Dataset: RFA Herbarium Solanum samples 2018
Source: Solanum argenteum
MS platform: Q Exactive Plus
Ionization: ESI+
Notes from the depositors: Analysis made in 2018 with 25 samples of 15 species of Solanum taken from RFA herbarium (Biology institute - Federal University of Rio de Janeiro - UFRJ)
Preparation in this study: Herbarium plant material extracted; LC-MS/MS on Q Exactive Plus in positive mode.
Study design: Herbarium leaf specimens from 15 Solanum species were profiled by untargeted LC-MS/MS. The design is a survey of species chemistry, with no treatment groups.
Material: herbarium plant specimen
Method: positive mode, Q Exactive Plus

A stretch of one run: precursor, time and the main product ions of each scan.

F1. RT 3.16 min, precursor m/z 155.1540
strong (>30%): 72.938 113.964 131.974 155.154
medium (5-30%): 73.076 90.948

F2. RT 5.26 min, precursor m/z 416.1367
strong (>30%): 124.112 336.179
medium (5-30%): 416.135

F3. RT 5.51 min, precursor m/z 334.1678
strong (>30%): 84.081 236.200
medium (5-30%): 334.166

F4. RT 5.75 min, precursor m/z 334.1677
strong (>30%): 84.081 236.200 334.167

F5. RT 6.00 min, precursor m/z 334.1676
strong (>30%): 84.081 236.200
medium (5-30%): 334.167

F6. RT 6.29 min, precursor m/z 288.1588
strong (>30%): 288.159
medium (5-30%): 124.112
weak (<5%): 93.070

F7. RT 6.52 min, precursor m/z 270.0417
strong (>30%): 247.026
medium (5-30%): 229.015 265.036 270.042
weak (<5%): 100.076

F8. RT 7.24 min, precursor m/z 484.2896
strong (>30%): 124.112 484.287
medium (5-30%): 322.236

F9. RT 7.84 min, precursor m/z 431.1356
strong (>30%): 261.041 431.135
medium (5-30%): 243.030 279.051 284.057 413.124

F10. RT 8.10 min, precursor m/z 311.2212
strong (>30%): 125.096 275.200 293.210 311.218
medium (5-30%): 83.086 97.101 107.086 109.101 145.101 149.096 163.111 189.111 223.132 257.190

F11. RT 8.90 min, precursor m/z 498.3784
strong (>30%): 124.112 498.378
medium (5-30%): 480.367
weak (<5%): 96.081

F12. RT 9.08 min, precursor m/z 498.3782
strong (>30%): 124.112 498.378
medium (5-30%): 480.367
weak (<5%): 96.081 450.357

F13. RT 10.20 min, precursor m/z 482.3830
strong (>30%): 124.112 482.383
medium (5-30%): 464.372

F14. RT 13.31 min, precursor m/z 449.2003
strong (>30%): 333.138 449.200
medium (5-30%): 319.122
weak (<5%): 163.038

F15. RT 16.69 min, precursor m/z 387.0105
strong (>30%): 387.010
medium (5-30%): 57.070 116.053 128.143 172.115 201.941
weak (<5%): 59.991 68.016 88.022 224.957 311.068

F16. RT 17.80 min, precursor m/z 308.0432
strong (>30%): 285.027 308.043
medium (5-30%): 204.087 242.980 255.988
weak (<5%): 170.099 180.044 267.016 284.019

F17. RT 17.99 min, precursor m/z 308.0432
strong (>30%): 285.027 308.043
medium (5-30%): 204.087 242.980 255.988
weak (<5%): 170.099 180.044 267.015 284.020

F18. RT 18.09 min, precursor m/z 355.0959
strong (>30%): 57.070 156.138 355.096
medium (5-30%): 100.076

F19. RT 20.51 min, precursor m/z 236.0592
strong (>30%): 116.053 172.115
medium (5-30%): 57.070 59.991 236.059

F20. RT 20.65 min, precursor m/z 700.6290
strong (>30%): 55.018 143.016 413.307
medium (5-30%): 57.070 71.086 73.029 89.006 105.000 115.021 161.026 431.319 683.599
weak (<5%): 85.102
